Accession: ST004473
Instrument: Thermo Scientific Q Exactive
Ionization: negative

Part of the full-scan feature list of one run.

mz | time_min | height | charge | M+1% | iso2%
165.056 | 2.12 | 5.2e6 | - | - | -
355.286 | 2.12 | 3.2e6 | 1 | 21 | 3
179.035 | 2.12 | 2.2e6 | 1 | 12 | -
248.080 | 2.15 | 6.8e6 | 2 | 27 | -
239.129 | 2.15 | 1.1e6 | 1 | 14 | -
497.167 | 2.15 | 9.8e5 | 1 | 28 | 10
369.301 | 2.17 | 1.5e6 | 1 | 24 | -
313.239 | 2.19 | 7.1e6 | 1 | 19 | 2
82.954 | 2.19 | 9.0e5 | - | - | -
271.228 | 2.20 | 1.5e6 | 1 | 17 | -
137.024 | 2.20 | 2.0e6 | 1 | 9 | -
423.385 | 2.21 | 1.9e6 | 1 | 30 | -
339.327 | 2.22 | 9.3e5 | 1 | 25 | -
327.254 | 2.24 | 3.7e6 | - | - | -
215.165 | 2.24 | 1.7e6 | 1 | 17 | -
381.338 | 2.25 | 7.1e6 | 1 | 28 | 3
395.353 | 2.25 | 1.4e6 | 1 | 27 | -
423.348 | 2.25 | 9.9e5 | - | - | -
311.296 | 2.25 | 4.8e6 | 1 | 21 | -
267.088 | 2.25 | 3.8e6 | 1 | 15 | -
409.332 | 2.25 | 2.0e6 | 1 | 28 | -
297.280 | 2.25 | 1.8e6 | 1 | 25 | -
437.364 | 2.25 | 1.1e6 | 1 | 26 | -
223.098 | 2.25 | 8.9e5 | - | - | -
283.108 | 2.26 | 2.0e6 | - | - | -
229.181 | 2.26 | 1.3e6 | - | - | -
367.322 | 2.26 | 9.7e5 | 1 | 28 | -
343.103 | 2.27 | 1.0e6 | - | - | -
567.536 | 2.28 | 3.6e6 | 1 | 38 | 7
110.976 | 2.28 | 1.3e6 | - | - | -
354.310 | 2.28 | 1.1e6 | - | - | -
389.182 | 2.28 | 1.0e6 | - | - | -
283.264 | 2.28 | 3.7e8 | 1 | 20 | 2
271.192 | 2.28 | 1.6e7 | 1 | 16 | 2
343.285 | 2.28 | 5.5e6 | 1 | 22 | 10
467.374 | 2.28 | 1.9e6 | 1 | 29 | -
451.343 | 2.28 | 1.2e6 | - | - | -
339.290 | 2.29 | 1.9e7 | 1 | 23 | 3
281.249 | 2.29 | 1.1e7 | 1 | 19 | -
269.140 | 2.29 | 1.8e6 | - | - | -
379.252 | 2.29 | 1.6e6 | - | - | -
353.306 | 2.29 | 4.1e6 | - | - | -
269.249 | 2.30 | 5.4e6 | 1 | 20 | -
539.504 | 2.30 | 5.1e6 | 1 | 38 | 7
367.285 | 2.30 | 4.3e6 | 1 | 25 | -
439.343 | 2.30 | 1.1e6 | 1 | 33 | -
253.108 | 2.30 | 1.1e6 | - | - | -
467.338 | 2.30 | 1.0e6 | - | - | -
357.228 | 2.30 | 2.4e6 | 1 | 24 | -
381.301 | 2.30 | 2.2e6 | 1 | 29 | -
395.317 | 2.30 | 2.1e6 | 1 | 29 | -
279.233 | 2.30 | 1.9e6 | 1 | 20 | -
397.332 | 2.30 | 1.4e6 | 1 | 25 | -
327.109 | 2.30 | 1.4e6 | - | - | -
316.258 | 2.30 | 1.4e6 | - | - | -
317.161 | 2.30 | 1.4e6 | - | - | -
403.197 | 2.30 | 1.4e6 | - | - | -
365.269 | 2.30 | 1.3e6 | 1 | 25 | -
512.476 | 2.30 | 1.3e6 | - | - | -
413.327 | 2.30 | 1.1e6 | 1 | 34 | -
411.312 | 2.30 | 9.8e5 | - | - | -
241.072 | 2.31 | 5.3e6 | 1 | 12 | -
447.134 | 2.31 | 1.9e6 | 1 | 22 | -
351.221 | 2.31 | 1.5e6 | 1 | 23 | -
255.233 | 2.32 | 4.4e8 | 1 | 17 | 1
315.254 | 2.32 | 6.9e6 | - | - | -
425.327 | 2.32 | 3.7e6 | 1 | 28 | -
511.473 | 2.32 | 3.6e6 | - | - | -
253.218 | 2.32 | 2.9e6 | 1 | 19 | -
283.112 | 2.32 | 2.0e6 | - | - | -
341.270 | 2.32 | 9.0e5 | - | - | -
241.217 | 2.32 | 7.0e6 | 1 | 19 | -
285.207 | 2.32 | 6.7e6 | 1 | 19 | -
187.134 | 2.32 | 2.9e6 | - | - | -
325.275 | 2.32 | 2.3e6 | 1 | 23 | -
655.422 | 2.32 | 8.8e5 | 1 | 50 | -
171.103 | 2.33 | 1.9e6 | - | - | -
409.296 | 2.33 | 1.6e6 | 1 | 31 | -
891.531 | 2.33 | 1.5e6 | - | - | -
427.343 | 2.33 | 1.3e6 | 1 | 33 | -
439.307 | 2.33 | 9.0e5 | - | - | -
423.312 | 2.33 | 8.9e5 | - | - | -
311.259 | 2.33 | 8.5e6 | 1 | 21 | -
283.413 | 2.33 | 1.1e6 | 1 | 20 | -
369.265 | 2.34 | 1.3e6 | - | - | -
187.098 | 2.34 | 1.1e6 | - | - | -
145.051 | 2.34 | 1.4e6 | - | - | -
201.150 | 2.34 | 1.3e6 | - | - | -
227.202 | 2.35 | 1.2e7 | 1 | 15 | -
255.106 | 2.35 | 2.5e6 | - | - | -
337.238 | 2.35 | 1.1e6 | - | - | -
341.306 | 2.35 | 1.0e6 | - | - | -
297.244 | 2.35 | 4.7e7 | 1 | 20 | 2
299.201 | 2.35 | 2.3e6 | 1 | 28 | -
301.217 | 2.35 | 8.8e5 | - | - | -
353.270 | 2.36 | 2.6e6 | 1 | 24 | -
627.521 | 2.36 | 1.6e6 | - | - | -
371.280 | 2.36 | 1.6e6 | 1 | 26 | -
425.291 | 2.36 | 1.1e6 | - | - | -
325.239 | 2.36 | 6.4e6 | 1 | 20 | -
213.186 | 2.36 | 6.4e6 | 1 | 14 | -
383.280 | 2.36 | 5.4e6 | 1 | 27 | -
339.254 | 2.36 | 3.1e6 | 1 | 25 | -
397.296 | 2.36 | 1.6e6 | 1 | 30 | -
293.176 | 2.36 | 1.6e6 | - | - | -
295.228 | 2.36 | 1.2e6 | - | - | -
91.022 | 2.37 | 3.5e6 | - | - | -
211.061 | 2.37 | 1.8e6 | - | - | -
323.223 | 2.37 | 1.6e6 | 1 | 20 | -
698.290 | 2.37 | 8.9e5 | 1 | 37 | -
695.312 | 2.37 | 4.1e7 | 1 | 38 | 9
367.249 | 2.37 | 2.1e6 | - | - | -
381.265 | 2.37 | 1.0e6 | 1 | 32 | -
283.228 | 2.38 | 4.2e6 | 1 | 20 | -
173.118 | 2.38 | 3.5e6 | 1 | 11 | -
697.291 | 2.38 | 1.1e6 | - | - | -
199.170 | 2.39 | 1.1e7 | - | - | -
313.275 | 2.39 | 1.9e6 | 1 | 20 | -
240.064 | 2.39 | 1.2e6 | - | - | -
411.348 | 2.40 | 1.5e6 | 1 | 28 | -
200.174 | 2.40 | 1.4e6 | - | - | -
269.212 | 2.41 | 2.4e7 | 1 | 17 | 2
273.098 | 2.41 | 4.6e6 | - | - | -
233.155 | 2.41 | 1.2e6 | - | - | -
312.226 | 2.41 | 1.0e6 | - | - | -
299.259 | 2.42 | 5.7e6 | 1 | 20 | -
185.155 | 2.42 | 3.8e6 | 1 | 12 | -
295.192 | 2.42 | 1.2e6 | - | - | -
355.249 | 2.43 | 2.4e6 | 1 | 22 | -
257.176 | 2.43 | 1.5e6 | - | - | -
255.197 | 2.44 | 5.0e7 | 1 | 16 | 1
289.130 | 2.44 | 9.4e6 | 1 | 15 | -
205.160 | 2.44 | 2.3e6 | 1 | 17 | -
149.009 | 2.44 | 6.8e6 | - | - | -
285.244 | 2.44 | 1.7e6 | 1 | 25 | -
229.145 | 2.45 | 1.1e7 | 1 | 13 | -
283.192 | 2.45 | 9.7e6 | 1 | 18 | -
243.160 | 2.45 | 6.5e6 | 1 | 17 | -
242.176 | 2.45 | 6.3e6 | 1 | 14 | -
311.223 | 2.45 | 4.9e6 | - | - | -
385.296 | 2.45 | 2.0e6 | - | - | -
225.062 | 2.46 | 5.4e6 | 1 | 6 | -
138.020 | 2.46 | 2.3e6 | - | - | -
353.233 | 2.46 | 8.9e5 | - | - | -
583.186 | 2.46 | 8.9e5 | - | - | -
171.139 | 2.46 | 8.4e6 | 1 | 12 | -
341.233 | 2.46 | 8.0e6 | 1 | 23 | -
297.207 | 2.46 | 4.1e6 | - | - | -
93.001 | 2.46 | 1.8e6 | - | - | -
399.311 | 2.46 | 1.5e6 | 1 | 22 | -
253.181 | 2.46 | 1.5e6 | - | - | -
165.041 | 2.47 | 6.6e7 | 1 | 4 | 7
166.040 | 2.47 | 6.9e6 | 1 | 7 | -
297.047 | 2.47 | 6.1e6 | - | - | -
447.064 | 2.47 | 4.8e6 | 1 | 42 | 22
387.097 | 2.47 | 3.3e6 | 1 | 35 | 17
433.066 | 2.47 | 1.6e6 | - | - | -
231.124 | 2.47 | 1.4e6 | - | - | -
316.074 | 2.47 | 1.4e6 | - | - | -
298.047 | 2.47 | 1.2e6 | - | - | -
613.505 | 2.47 | 1.0e6 | - | - | -
299.044 | 2.47 | 9.9e5 | - | - | -
313.079 | 2.48 | 7.6e7 | - | - | -
314.078 | 2.48 | 1.5e7 | - | - | -
315.075 | 2.48 | 9.7e6 | - | - | -
91.022 | 2.48 | 8.0e6 | - | - | -
241.181 | 2.48 | 5.2e6 | - | - | -
281.176 | 2.48 | 2.3e6 | - | - | -
521.083 | 2.48 | 2.2e6 | 1 | 44 | 26
272.231 | 2.48 | 1.2e6 | - | - | -
241.039 | 2.48 | 1.0e6 | - | - | -
375.042 | 2.48 | 9.3e5 | - | - | -
329.233 | 2.48 | 2.7e6 | - | - | -
417.057 | 2.48 | 2.7e6 | 1 | 23 | -
74.991 | 2.48 | 8.8e5 | - | - | -
253.145 | 2.49 | 5.4e6 | 1 | 17 | -
339.218 | 2.49 | 1.5e6 | - | - | -
389.053 | 2.49 | 1.3e6 | - | - | -
157.123 | 2.49 | 1.0e7 | 1 | 10 | -
371.066 | 2.49 | 2.6e6 | - | - | -
209.155 | 2.49 | 1.4e6 | - | - | -
271.228 | 2.50 | 5.4e6 | - | - | -
417.593 | 2.50 | 5.0e6 | - | - | -
413.291 | 2.50 | 2.9e6 | - | - | -
455.337 | 2.50 | 1.7e6 | - | - | -
274.101 | 2.50 | 8.9e5 | - | - | -
585.474 | 2.50 | 1.0e6 | - | - | -
136.991 | 2.50 | 9.0e5 | - | - | -
417.642 | 2.51 | 1.7e6 | - | - | -
437.239 | 2.51 | 9.2e5 | - | - | -
273.134 | 2.51 | 1.3e7 | 1 | 14 | -
211.134 | 2.51 | 3.3e6 | - | - | -
215.056 | 2.51 | 2.3e6 | - | - | -
383.316 | 2.51 | 2.1e6 | - | - | -
359.047 | 2.51 | 1.6e6 | - | - | -
485.311 | 2.51 | 1.2e6 | - | - | -
483.333 | 2.51 | 1.1e6 | - | - | -
515.432 | 2.51 | 9.9e5 | - | - | -
326.205 | 2.51 | 8.9e5 | - | - | -
257.212 | 2.52 | 2.5e6 | - | - | -
